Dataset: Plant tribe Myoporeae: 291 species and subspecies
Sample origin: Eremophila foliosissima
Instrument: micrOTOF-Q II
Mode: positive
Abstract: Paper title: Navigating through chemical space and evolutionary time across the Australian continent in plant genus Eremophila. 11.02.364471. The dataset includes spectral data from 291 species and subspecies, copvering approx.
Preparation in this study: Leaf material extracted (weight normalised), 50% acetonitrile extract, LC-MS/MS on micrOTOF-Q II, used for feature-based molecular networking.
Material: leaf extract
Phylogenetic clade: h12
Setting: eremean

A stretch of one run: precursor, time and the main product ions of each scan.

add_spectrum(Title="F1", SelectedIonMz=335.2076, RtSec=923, masses=[121.1010,213.1272,93.0683,122.1048,119.0867,299.2034,161.1326,105.0698,151.0772,195.1107], heights=[100.0,78.2,20.2,15.9,14.5,12.3,12.0,11.8,11.3,11.3])

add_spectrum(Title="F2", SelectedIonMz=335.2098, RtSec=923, masses=[121.1008,213.1257,119.0832,93.0697,214.1303,299.1981,81.0702,151.0737,122.1083,195.1175], heights=[100.0,95.2,23.4,20.0,13.3,13.1,10.8,10.3,9.2,8.9])

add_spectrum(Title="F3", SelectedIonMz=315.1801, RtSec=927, masses=[121.1028,93.0702,119.0849,213.1171,79.0532,133.0655,105.0695,95.0848,175.1066,147.1235], heights=[100.0,37.4,24.5,15.2,15.0,12.5,9.4,8.9,8.2,8.2])

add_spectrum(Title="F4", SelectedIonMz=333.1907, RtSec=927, masses=[121.0999,213.1273,93.0703,119.0834,122.1029,161.1318,105.0691,95.0860,81.0686,159.1116], heights=[100.0,23.5,20.7,18.0,16.2,13.1,11.1,10.1,9.2,8.2])

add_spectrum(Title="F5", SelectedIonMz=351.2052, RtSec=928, masses=[121.1009,122.1025,119.0842,93.0691,107.0845,163.1084,147.1158,109.0637,135.1143,213.1288], heights=[100.0,15.0,14.8,12.4,7.7,6.4,6.0,6.0,5.4,4.8])

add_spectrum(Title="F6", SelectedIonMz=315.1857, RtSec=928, masses=[121.1009,93.0716,119.0873,122.1054,107.0852,117.0681,213.1246,159.1160,105.0773,145.1047], heights=[100.0,31.2,17.4,11.4,11.0,10.3,10.2,10.1,9.5,9.2])

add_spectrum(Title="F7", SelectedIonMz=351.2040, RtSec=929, masses=[121.1010,93.0692,122.1038,119.0852,135.1137,105.0703,81.0677,163.1109,213.1391], heights=[100.0,12.0,11.4,10.0,9.9,8.7,5.4,5.0,4.6])

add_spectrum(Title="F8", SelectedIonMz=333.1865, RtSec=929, masses=[121.1019,93.0706,119.0840,161.1319,213.1299,107.0854,147.1171,175.1079,111.0806,81.0736], heights=[100.0,23.5,12.7,11.8,8.5,7.9,7.8,7.0,7.0,6.4])

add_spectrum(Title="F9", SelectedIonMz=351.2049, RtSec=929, masses=[121.1006,119.0852,93.0699,122.1036,135.1197,107.0891,95.0853,105.0710,153.0894,151.0798], heights=[100.0,15.5,13.7,11.7,6.0,5.2,5.1,4.4,4.2,4.2])

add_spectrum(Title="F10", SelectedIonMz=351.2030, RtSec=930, masses=[121.1000,93.0702,122.1040,119.0861,107.0835,145.1002,163.1119,135.1160,153.0891,105.0692], heights=[100.0,12.7,10.6,8.6,7.2,5.7,5.4,4.6,4.6,4.2])

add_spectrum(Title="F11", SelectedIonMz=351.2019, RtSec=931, masses=[121.1014,93.0703,119.0853,122.1065,153.0909,135.1154,163.1117,105.0697], heights=[100.0,14.6,13.7,7.9,7.4,5.8,5.5,4.9])

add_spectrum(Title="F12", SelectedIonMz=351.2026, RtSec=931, masses=[121.1001,119.0855,93.0685,122.1053,135.1169,163.1110,269.1855,153.0936,145.1022,107.0822], heights=[100.0,13.5,11.8,10.9,9.3,6.5,5.5,4.9,4.7,4.2])

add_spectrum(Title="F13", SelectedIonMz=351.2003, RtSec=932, masses=[121.1008,135.1169,93.0694,122.1025,119.0868,107.0851,159.1152,163.1139,145.1020,105.0701], heights=[100.0,14.3,13.7,13.5,7.5,5.9,4.9,4.6,4.4,4.1])

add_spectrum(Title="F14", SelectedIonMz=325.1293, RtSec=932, masses=[173.0590,105.0706,133.0651,151.0755,174.0595,93.0696,81.0689,117.0673,159.0755,279.1314], heights=[100.0,68.2,57.0,25.4,20.6,9.7,9.0,6.6,6.4,6.4])

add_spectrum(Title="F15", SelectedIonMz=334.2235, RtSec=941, masses=[93.0692,121.0995,123.1143,119.0847,107.0844,105.0695,81.0707,147.1162,161.1323,133.0998], heights=[100.0,69.5,54.7,48.9,48.7,48.2,32.1,28.4,28.1,26.8])

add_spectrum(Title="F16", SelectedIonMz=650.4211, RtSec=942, masses=[317.2102,299.1985,318.2171,334.2347,300.2036,253.1908,281.1902,243.1385,195.1002,255.2124], heights=[100.0,41.1,27.8,9.0,8.7,8.4,6.1,5.0,4.9,4.7])

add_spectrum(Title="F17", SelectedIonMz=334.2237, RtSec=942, masses=[93.0693,119.0852,105.0693,121.0991,123.1162,161.1302,107.0871,133.1004,197.1329,147.1179], heights=[100.0,51.5,41.5,39.6,39.6,34.9,27.8,26.4,23.7,21.8])

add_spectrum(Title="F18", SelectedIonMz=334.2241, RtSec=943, masses=[93.0692,121.1000,119.0854,105.0687,123.1167,107.0861,81.0705,147.1147,161.1320,159.1154], heights=[100.0,53.6,45.6,37.9,35.1,32.4,29.8,27.5,26.0,21.9])

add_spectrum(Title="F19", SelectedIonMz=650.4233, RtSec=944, masses=[317.2099,299.2000,318.2140,300.2053,281.1882,195.0998,255.2109,334.2319,243.1377,253.1946], heights=[100.0,39.4,22.4,7.3,6.0,5.9,5.7,5.0,4.7,4.4])

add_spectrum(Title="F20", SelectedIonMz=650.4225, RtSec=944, masses=[317.2093,299.1984,318.2125,281.1868,300.2025,255.2102,253.1948,243.1378,195.1009], heights=[100.0,38.7,22.4,6.6,6.5,5.3,5.0,4.6,4.6])

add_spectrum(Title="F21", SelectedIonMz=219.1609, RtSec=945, masses=[149.0961,137.0959,123.0800,97.1005,119.0859,109.1019,121.0613,93.0685,131.0865,67.0545], heights=[100.0,86.4,35.9,27.4,10.9,10.4,10.1,8.7,8.6,8.5])

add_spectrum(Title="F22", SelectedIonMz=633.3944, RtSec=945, masses=[299.1978,317.2112,207.1395,300.1983,281.1838,243.1424,157.0985,318.2130,119.0844,195.1005], heights=[100.0,96.7,30.2,26.2,22.4,20.5,18.4,17.9,17.4,17.2])

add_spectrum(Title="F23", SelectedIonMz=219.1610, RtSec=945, masses=[137.0958,149.0954,123.0795,97.1025,150.0988,138.0969,121.0712,109.0980,91.0564,122.0748], heights=[100.0,99.6,26.7,22.9,12.5,10.3,9.4,8.0,8.0,8.0])

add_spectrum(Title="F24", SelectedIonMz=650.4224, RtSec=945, masses=[317.2091,299.2004,318.2131,300.1983,334.2385,195.1018,255.2104,281.1892], heights=[100.0,37.6,21.5,8.4,7.5,5.7,4.7,4.1])

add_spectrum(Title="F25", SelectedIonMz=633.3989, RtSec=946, masses=[317.2068,299.2000,281.1894,243.1349,300.1968,318.2120,207.1288,195.0981,255.2105,121.1026], heights=[100.0,84.2,29.5,26.8,21.3,19.0,17.2,13.8,13.3,13.0])

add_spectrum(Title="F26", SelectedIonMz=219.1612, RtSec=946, masses=[137.0964,149.0968,123.0796,97.1009,119.0850,150.0981,122.0716,138.1002,93.0708,131.0853], heights=[100.0,99.2,30.5,16.3,15.4,12.2,12.0,11.3,10.3,10.0])

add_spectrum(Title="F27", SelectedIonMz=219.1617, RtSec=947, masses=[137.0963,149.0956,123.0799,97.1008,121.0982,105.0708,135.0751,93.0712,67.0528,150.1028], heights=[100.0,90.8,32.7,17.4,14.9,11.1,10.0,8.7,8.0,7.9])

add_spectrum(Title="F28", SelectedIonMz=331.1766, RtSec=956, masses=[121.1011,93.0695,119.0843,165.0900,105.0682,135.0768,123.0756,147.1144,83.0489,159.1179], heights=[100.0,25.2,23.1,14.6,14.2,10.5,8.1,7.7,7.6,7.6])

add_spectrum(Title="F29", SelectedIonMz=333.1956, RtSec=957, masses=[121.0994,93.0692,122.1024,119.0847,105.0687,95.0829,133.1060,69.0688,107.0846,137.0976], heights=[100.0,44.6,20.2,19.5,16.2,15.4,14.1,13.8,12.5,11.4])

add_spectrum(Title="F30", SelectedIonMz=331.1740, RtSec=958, masses=[121.1011,119.0844,93.0707,83.0488,105.0696,122.1057,147.1154,161.1358,151.0719,79.0549], heights=[100.0,24.4,19.2,16.9,11.7,10.3,8.8,8.7,8.4,7.1])

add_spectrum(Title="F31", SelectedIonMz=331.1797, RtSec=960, masses=[121.1013,83.0490,119.0856,93.0704,149.0589,105.0757,135.0769,122.1045,109.0653,117.0649], heights=[100.0,23.3,16.9,15.4,6.9,5.4,5.4,5.3,5.3,5.3])

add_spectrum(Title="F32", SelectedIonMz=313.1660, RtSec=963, masses=[159.0820,119.0860,121.0988,147.0798,135.0801,93.0684,211.1130,91.0535,107.0863,160.0833], heights=[100.0,44.4,42.7,37.2,33.8,27.7,19.4,16.2,15.2,15.0])

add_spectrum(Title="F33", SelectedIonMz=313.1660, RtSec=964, masses=[159.0797,147.0796,135.0815,119.0861,121.1000,160.0830,93.0702,81.0712,107.0844,91.0516], heights=[100.0,31.0,24.7,22.0,20.3,17.5,14.0,10.9,9.1,8.3])

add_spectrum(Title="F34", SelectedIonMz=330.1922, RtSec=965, masses=[147.0793,159.0794,121.1014,135.0804,119.0854,93.0697,199.0804,161.0966,173.0957,211.1149], heights=[100.0,92.6,67.0,51.9,43.0,27.3,19.3,17.8,16.8,15.6])

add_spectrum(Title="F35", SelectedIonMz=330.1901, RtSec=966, masses=[159.0804,121.1009,147.0815,135.0799,199.0786,119.0875,121.0654,161.0963,160.0861,148.0871], heights=[100.0,77.8,70.7,47.2,24.6,24.4,16.7,16.2,14.9,14.4])

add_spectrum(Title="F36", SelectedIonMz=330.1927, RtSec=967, masses=[147.0795,159.0806,135.0802,121.1003,199.0759,119.0864,105.0693,121.0666,93.0676,161.0946], heights=[100.0,88.2,54.9,53.7,46.6,31.9,19.0,18.6,18.2,17.4])

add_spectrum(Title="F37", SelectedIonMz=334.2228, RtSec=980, masses=[147.1172,119.0857,121.1015,105.0685,93.0706,197.1329,177.0909,157.1018,107.0844,243.1363], heights=[100.0,93.1,81.2,69.4,64.0,60.9,37.3,36.0,34.5,30.2])

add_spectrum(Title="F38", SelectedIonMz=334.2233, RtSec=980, masses=[147.1168,119.0837,121.1007,105.0694,93.0700,157.1026,159.1148,197.1313,69.0709,243.1406], heights=[100.0,74.9,67.9,65.3,64.6,53.7,42.3,39.4,33.1,31.1])

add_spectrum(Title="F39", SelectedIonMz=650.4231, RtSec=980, masses=[317.2108,299.1995,318.2137,300.2022,334.2363,243.1362,195.1005,281.1893,255.2087,253.1935], heights=[100.0,45.4,26.5,10.5,6.7,6.6,6.4,5.9,5.3,4.9])

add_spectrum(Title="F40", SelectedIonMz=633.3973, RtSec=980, masses=[317.2105,299.2005,318.2129,281.1879,243.1369,300.2054,195.1037,255.2078,253.1954,207.1361], heights=[100.0,73.9,29.0,27.0,23.4,16.0,15.2,14.8,14.3,13.8])

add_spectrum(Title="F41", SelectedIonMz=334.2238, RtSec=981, masses=[147.1158,119.0853,93.0684,105.0688,121.0999,197.1314,107.0845,157.1018,159.1167,217.1202], heights=[100.0,81.2,80.0,76.9,66.5,49.2,38.8,36.0,33.2,32.9])

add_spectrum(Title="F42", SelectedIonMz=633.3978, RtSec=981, masses=[317.2101,299.1984,318.2134,281.1900,300.2007,253.1941,243.1371,195.1037,157.1004,207.1381], heights=[100.0,94.3,24.4,22.5,19.8,19.2,18.9,17.9,16.9,16.8])

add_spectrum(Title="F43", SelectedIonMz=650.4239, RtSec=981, masses=[317.2096,299.1987,318.2129,300.2016,195.0999,334.2390,253.1939,281.1876,243.1379,255.2072], heights=[100.0,40.1,20.5,6.1,6.0,5.3,5.2,5.1,4.9,4.0])

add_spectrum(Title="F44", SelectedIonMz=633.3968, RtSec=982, masses=[317.2112,299.1999,318.2147,281.1888,243.1384,253.1940,255.2104,195.1012,300.2015,207.1376], heights=[100.0,84.0,25.4,19.3,18.2,15.5,15.2,14.8,14.2,13.6])

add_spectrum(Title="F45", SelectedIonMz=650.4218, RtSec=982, masses=[317.2101,299.1997,318.2139,300.2027,281.1892,243.1379,334.2360,195.1005,253.1929], heights=[100.0,37.7,22.6,8.3,5.8,5.2,5.1,4.9,4.8])

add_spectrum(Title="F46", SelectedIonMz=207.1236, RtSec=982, masses=[95.0865,109.1000,81.0699,67.0546,93.0687,79.0552,107.0894,96.0907,123.1112,135.1164], heights=[100.0,56.2,48.8,41.2,40.1,25.2,19.0,15.5,14.6,14.0])

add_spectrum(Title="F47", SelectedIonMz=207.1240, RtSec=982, masses=[95.0849,109.1004,67.0533,81.0688,107.0849,93.0708,135.1186,123.1146,91.0544,79.0522], heights=[100.0,44.2,34.3,28.4,27.7,22.2,14.7,11.7,10.8,9.4])

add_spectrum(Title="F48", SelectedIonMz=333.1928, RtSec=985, masses=[121.1007,93.0697,147.1185,119.0863,105.0701,159.1161,197.1325,177.0886,161.1338,253.1920], heights=[100.0,76.8,63.0,60.4,46.9,40.3,29.3,25.8,25.7,25.7])

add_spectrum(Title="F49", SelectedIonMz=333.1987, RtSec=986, masses=[121.1001,93.0688,147.1166,119.0871,105.0702,81.0685,107.0856,197.1331,159.1171,253.1913], heights=[100.0,73.7,69.8,62.5,49.3,36.5,32.3,31.1,26.7,25.5])

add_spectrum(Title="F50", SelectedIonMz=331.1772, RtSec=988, masses=[93.0699,135.0807,121.1009,107.0857,119.0865,81.0701,177.0887,133.1014,147.1151,95.0839], heights=[100.0,41.2,40.6,39.1,37.8,28.9,21.9,16.0,15.8,14.4])

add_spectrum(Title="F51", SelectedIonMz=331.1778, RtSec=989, masses=[93.0699,121.1021,135.0831,119.0842,153.0920,109.1004,147.1155,105.0704,133.0991,81.0689], heights=[100.0,24.8,24.8,20.3,17.7,15.4,14.0,13.6,13.0,12.8])

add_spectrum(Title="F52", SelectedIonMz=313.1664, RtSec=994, masses=[159.0809,121.1008,135.0794,160.0832,69.0691,197.0957,93.0681,81.0685,211.1075,173.0947], heights=[100.0,27.4,25.0,16.3,13.4,12.7,11.2,10.7,10.7,9.8])

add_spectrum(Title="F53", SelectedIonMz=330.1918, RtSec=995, masses=[159.0804,121.1018,93.0696,135.0806,107.0852,147.0827,159.1191,161.0976,211.1083,95.0826], heights=[100.0,58.3,45.0,36.3,27.4,27.0,19.0,18.6,18.3,18.0])

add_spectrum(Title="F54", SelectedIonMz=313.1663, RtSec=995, masses=[159.0801,121.1006,135.0817,69.0694,197.0955,93.0698,160.0837,211.1111,173.0952,149.0960], heights=[100.0,22.8,16.3,11.6,11.1,10.1,9.3,9.2,7.7,7.5])

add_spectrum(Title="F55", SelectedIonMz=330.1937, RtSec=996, masses=[159.0801,121.1003,135.0801,147.0782,93.0703,119.0840,149.0968,211.1114,295.1629,161.0982], heights=[100.0,45.3,27.5,26.0,19.9,13.7,13.3,12.1,10.8,9.5])

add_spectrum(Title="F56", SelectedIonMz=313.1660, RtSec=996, masses=[159.0801,121.1012,135.0800,197.0945,69.0694,160.0830,211.1112,93.0684,79.0543,149.0960], heights=[100.0,19.6,14.0,11.4,11.0,10.5,10.2,9.8,8.2,6.3])

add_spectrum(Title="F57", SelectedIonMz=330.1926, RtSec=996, masses=[159.0802,121.1016,135.0800,147.0808,93.0700,119.0848,160.0839,211.1099,161.0934,225.0942], heights=[100.0,49.7,38.0,34.9,23.0,22.4,18.2,14.4,13.1,12.8])

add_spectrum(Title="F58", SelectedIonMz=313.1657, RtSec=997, masses=[159.0802,121.1009,135.0801,197.0939,211.1103,69.0699,160.0855,93.0699,173.0930,81.0692], heights=[100.0,22.0,15.1,11.4,10.9,9.4,7.6,6.8,6.2,5.9])

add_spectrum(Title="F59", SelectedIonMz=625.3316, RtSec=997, masses=[159.0816,313.1783,295.1649,135.0816,121.1015,215.1438,167.1056,314.1793,267.1763,160.0837], heights=[100.0,98.5,47.2,28.5,17.8,16.6,16.0,15.6,13.6,11.3])

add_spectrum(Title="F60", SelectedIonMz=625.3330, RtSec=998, masses=[313.1767,159.0807,135.0805,295.1668,314.1829,167.1063,173.0965,267.1728,160.0835,215.1433], heights=[100.0,86.5,51.4,45.1,31.4,18.6,16.5,15.4,14.4,13.4])

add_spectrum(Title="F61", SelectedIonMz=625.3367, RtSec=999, masses=[159.0787,313.1804,135.0797,295.1684,314.1825,215.1415,121.1008,296.1649,267.1698,160.0844], heights=[100.0,84.2,47.1,28.8,26.7,19.2,18.1,17.4,17.1,12.5])

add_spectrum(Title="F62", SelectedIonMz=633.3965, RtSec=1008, masses=[121.1014,299.1958,317.2083,243.1360,300.2008,281.1860,253.1978,271.2037,145.0987,122.1034], heights=[100.0,78.0,47.7,27.7,19.9,19.1,15.6,15.3,14.0,11.8])

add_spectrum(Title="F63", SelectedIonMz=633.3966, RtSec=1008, masses=[121.1018,299.1993,317.2097,300.2005,271.2046,243.1369,253.1935,281.1890,122.1032,165.1270], heights=[100.0,87.8,51.5,21.0,18.9,18.3,17.4,14.3,12.0,11.9])

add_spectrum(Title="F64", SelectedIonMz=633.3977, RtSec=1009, masses=[121.1011,299.2015,317.2102,243.1356,300.2052,271.2050,253.1954,281.1888,119.0839,318.2157], heights=[100.0,77.7,43.8,20.4,19.7,17.5,17.0,14.8,11.4,10.6])

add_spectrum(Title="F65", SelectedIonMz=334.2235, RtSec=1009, masses=[121.1002,105.0685,93.0706,79.0511,122.1046,119.0851,81.0698,91.0521,107.0884,159.1191], heights=[100.0,15.2,11.1,8.1,7.3,7.0,6.2,6.2,6.2,6.1])

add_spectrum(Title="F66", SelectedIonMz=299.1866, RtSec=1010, masses=[105.0691,145.1010,119.0848,253.1945,159.1168,93.0697,121.0999,197.1326,143.0838,157.1016], heights=[100.0,85.1,79.0,71.7,66.2,64.8,62.5,62.3,61.9,58.9])

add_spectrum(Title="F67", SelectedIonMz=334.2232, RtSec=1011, masses=[121.1005,93.0702,122.1024,119.0859,81.0685,105.0710,107.0856,123.1197,145.1017,197.1331], heights=[100.0,16.7,10.2,8.7,8.5,8.4,7.3,7.0,5.6,5.5])

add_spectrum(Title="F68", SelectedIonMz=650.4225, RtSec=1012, masses=[317.2091,299.1992,121.1009,318.2114,300.2026,271.2051,243.1378,253.1921,281.1958,119.0860], heights=[100.0,83.3,47.7,20.6,16.5,14.2,11.8,8.9,4.6,4.0])

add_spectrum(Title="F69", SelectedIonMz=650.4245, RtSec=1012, masses=[317.2107,299.1987,121.1018,318.2141,300.2033,253.1923,271.2037,243.1394,119.0850,281.1913], heights=[100.0,83.0,50.8,24.8,17.6,14.0,13.7,9.6,7.8,7.5])

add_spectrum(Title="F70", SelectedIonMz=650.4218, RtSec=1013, masses=[317.2095,299.2004,121.1005,318.2119,300.2018,243.1359,271.2056,253.1951,281.1888,122.1061], heights=[100.0,82.5,50.4,20.0,14.6,13.3,11.5,9.2,9.0,5.0])

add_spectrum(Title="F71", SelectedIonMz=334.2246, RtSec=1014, masses=[121.1005,93.0692,123.1179,81.0718,122.1026,119.0840,107.0845,157.1020,145.0992,231.1378], heights=[100.0,22.3,13.3,11.0,10.2,10.1,9.1,8.8,8.1,8.0])

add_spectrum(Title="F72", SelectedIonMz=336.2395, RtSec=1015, masses=[121.1003,123.1156,93.0700,81.0699,107.0847,133.1006,105.0697,122.1044,119.0879,151.1074], heights=[100.0,77.7,52.0,39.6,33.5,27.6,23.5,19.0,17.0,13.5])

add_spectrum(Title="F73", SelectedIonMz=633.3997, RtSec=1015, masses=[121.1010,299.1991,317.2078,253.1946,243.1384,271.2043,300.2044,318.2122,281.1876,119.0858], heights=[100.0,81.9,42.9,19.7,17.7,15.5,14.6,12.2,11.8,10.6])

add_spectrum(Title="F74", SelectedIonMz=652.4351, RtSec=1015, masses=[319.2257,317.2088,299.1986,121.1011,336.2535,318.2164,301.2155,300.2016,320.2337,339.1897], heights=[100.0,92.9,61.6,43.0,40.0,31.8,28.5,23.5,21.3,14.0])

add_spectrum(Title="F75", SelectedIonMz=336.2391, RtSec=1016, masses=[123.1162,93.0686,121.1020,107.0846,133.1017,81.0697,105.0690,109.0995,151.1109,119.0855], heights=[100.0,92.1,51.4,37.7,30.1,28.6,27.9,24.9,22.6,21.9])

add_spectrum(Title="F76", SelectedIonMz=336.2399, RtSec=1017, masses=[123.1159,93.0697,121.1008,81.0693,107.0853,133.1002,105.0706,151.1112,159.1150,109.1006], heights=[100.0,92.5,39.8,38.1,37.1,32.3,29.8,18.9,16.9,16.1])

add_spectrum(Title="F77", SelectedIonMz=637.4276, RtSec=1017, masses=[319.2260,301.2152,197.1173,123.1169,151.1115,121.1006,93.0698,320.2282,302.2177,299.1987], heights=[100.0,80.5,35.7,31.6,27.1,22.2,22.1,20.3,16.4,12.3])

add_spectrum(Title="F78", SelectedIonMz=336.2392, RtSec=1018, masses=[123.1167,93.0696,107.0851,121.1006,133.1006,81.0691,105.0693,151.1111,159.1163,119.0863], heights=[100.0,99.2,42.0,38.7,34.7,32.7,29.0,19.9,19.5,17.4])

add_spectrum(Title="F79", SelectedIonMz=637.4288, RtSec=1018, masses=[319.2259,301.2149,197.1174,123.1168,151.1120,93.0697,320.2278,302.2195,121.1004,283.2041], heights=[100.0,81.1,31.6,30.2,28.6,22.0,22.0,16.4,13.2,10.3])

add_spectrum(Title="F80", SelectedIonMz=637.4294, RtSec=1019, masses=[319.2256,301.2151,197.1170,123.1166,151.1118,93.0697,320.2287,302.2188,283.2049,179.1071], heights=[100.0,78.5,33.7,28.1,27.6,20.7,18.9,15.5,10.2,9.4])

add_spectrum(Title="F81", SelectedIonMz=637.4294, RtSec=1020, masses=[319.2259,301.2156,197.1171,123.1167,151.1116,93.0697,320.2298,302.2195,179.1057,283.2041], heights=[100.0,83.3,34.2,30.4,29.5,22.0,20.5,15.7,11.7,11.1])

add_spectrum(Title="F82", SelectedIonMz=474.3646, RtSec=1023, masses=[236.1487,456.3723,84.0790,237.1496,329.9883], heights=[100.0,45.1,14.1,11.6,11.0])

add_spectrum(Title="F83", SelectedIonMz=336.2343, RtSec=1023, masses=[93.0699,123.1171,81.0700,107.0848,121.1006,133.1003,105.0700,151.1100,109.1019,119.0845], heights=[100.0,91.6,42.0,39.4,33.9,33.4,25.6,19.8,19.0,17.3])

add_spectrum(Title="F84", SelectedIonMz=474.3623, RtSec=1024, masses=[236.1509,456.3604,456.4126,237.1546], heights=[100.0,38.0,29.4,16.0])

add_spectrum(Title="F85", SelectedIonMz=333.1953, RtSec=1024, masses=[121.1010,93.0697,123.1170,133.1013,107.0863,81.0703,119.0861,105.0696,151.1125,159.1165], heights=[100.0,92.8,83.6,34.2,28.4,27.6,23.7,22.5,15.6,14.9])

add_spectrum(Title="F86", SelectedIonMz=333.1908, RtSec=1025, masses=[121.1006,93.0692,123.1172,105.0685,107.0846,81.0695,119.0843,133.1010,159.1151,95.0856], heights=[100.0,66.6,47.2,22.3,18.9,16.6,16.5,13.8,10.2,10.1])

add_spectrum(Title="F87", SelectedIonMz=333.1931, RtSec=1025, masses=[121.1004,93.0702,123.1167,81.0698,107.0847,105.0683,119.0843,122.1058,95.0837,133.1040], heights=[100.0,54.0,38.4,21.7,15.7,15.6,15.3,13.6,10.2,9.8])

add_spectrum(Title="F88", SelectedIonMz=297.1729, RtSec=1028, masses=[119.0857,195.1206,223.1071,91.0546,95.0848,143.0924,157.1020,120.0873,145.1062,105.0689], heights=[100.0,20.7,20.4,15.1,13.6,13.3,11.7,10.3,10.1,8.9])

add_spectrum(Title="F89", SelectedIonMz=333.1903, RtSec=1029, masses=[121.1014,93.0698,123.1169,119.0832,81.0686,105.0705,107.0834,122.1056,95.0843,161.1344], heights=[100.0,43.7,23.1,22.0,10.5,9.8,9.8,9.3,8.5,8.4])

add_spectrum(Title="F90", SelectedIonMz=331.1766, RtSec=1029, masses=[121.1010,93.0690,135.0803,107.0849,165.0984,105.0687,119.0870,145.1014,159.1181,147.0799], heights=[100.0,63.6,23.7,14.3,14.1,13.8,12.3,11.8,11.7,9.8])

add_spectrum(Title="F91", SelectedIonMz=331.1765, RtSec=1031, masses=[121.1008,93.0698,119.0833,153.0904,135.0787,105.0686,145.0998,107.0832,91.0542,163.0751], heights=[100.0,49.4,16.3,15.5,12.5,12.1,10.1,9.7,8.8,7.8])

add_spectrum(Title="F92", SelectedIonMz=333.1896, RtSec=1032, masses=[121.1016,93.0682,123.1153,119.0860,145.1022,109.0626,107.0857,95.0848,135.0806,79.0533], heights=[100.0,30.7,14.0,13.3,7.4,7.4,6.5,6.0,6.0,6.0])

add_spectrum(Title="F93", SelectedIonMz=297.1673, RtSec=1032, masses=[119.0852,195.1194,145.1007,95.0848,209.1320,143.0857,169.1131,157.0949,223.1152,180.0950], heights=[100.0,24.3,13.8,12.0,11.7,11.4,11.4,10.4,9.7,9.2])

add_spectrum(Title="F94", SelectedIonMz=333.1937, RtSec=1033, masses=[121.1008,93.0702,122.1046,81.0691,119.0860,145.1014,123.1160,159.1190,107.0877,133.1001], heights=[100.0,28.1,11.7,7.0,6.9,5.2,4.6,4.6,4.4,4.3])

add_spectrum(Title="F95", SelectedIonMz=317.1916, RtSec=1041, masses=[121.1008,93.0697,81.0682,123.1169,119.0873,107.0837,105.0696,135.0823,145.0964,189.1574], heights=[100.0,38.4,37.7,34.7,25.8,24.2,23.8,17.9,15.2,15.1])

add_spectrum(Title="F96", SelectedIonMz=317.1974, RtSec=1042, masses=[121.1015,93.0704,135.0815,81.0691,105.0687,119.0871,91.0548,123.1178,107.0853,161.1332], heights=[100.0,50.6,47.3,36.1,29.3,27.7,23.9,17.9,15.7,14.7])

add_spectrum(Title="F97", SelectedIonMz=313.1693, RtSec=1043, masses=[135.0811,69.0718,149.0991,121.0988,107.0845,147.0947,187.1087,159.0851,121.0657,105.0687], heights=[100.0,10.4,10.4,10.3,9.3,9.1,8.4,8.3,7.0,6.2])

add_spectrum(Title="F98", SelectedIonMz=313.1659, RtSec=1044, masses=[135.0796,121.0635,161.0926,107.0844,121.1034,159.1145,149.0979,93.0695,159.0804,199.1095], heights=[100.0,12.5,10.2,8.8,7.7,6.7,6.6,6.2,5.7,5.1])

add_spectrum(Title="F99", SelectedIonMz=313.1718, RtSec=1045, masses=[135.0796,175.1074,93.0695,69.0700,159.0771,161.0942,147.0755,227.1082,121.0978,136.0857], heights=[100.0,13.8,12.5,9.9,9.7,8.9,8.8,8.6,6.9,6.9])

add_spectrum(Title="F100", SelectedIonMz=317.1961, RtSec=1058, masses=[121.1020,81.0706,93.0714,123.1181,147.1161,95.0853,135.0806,119.0823,157.1034,105.0686], heights=[100.0,39.9,33.4,27.0,25.2,21.2,19.6,19.0,16.9,16.4])
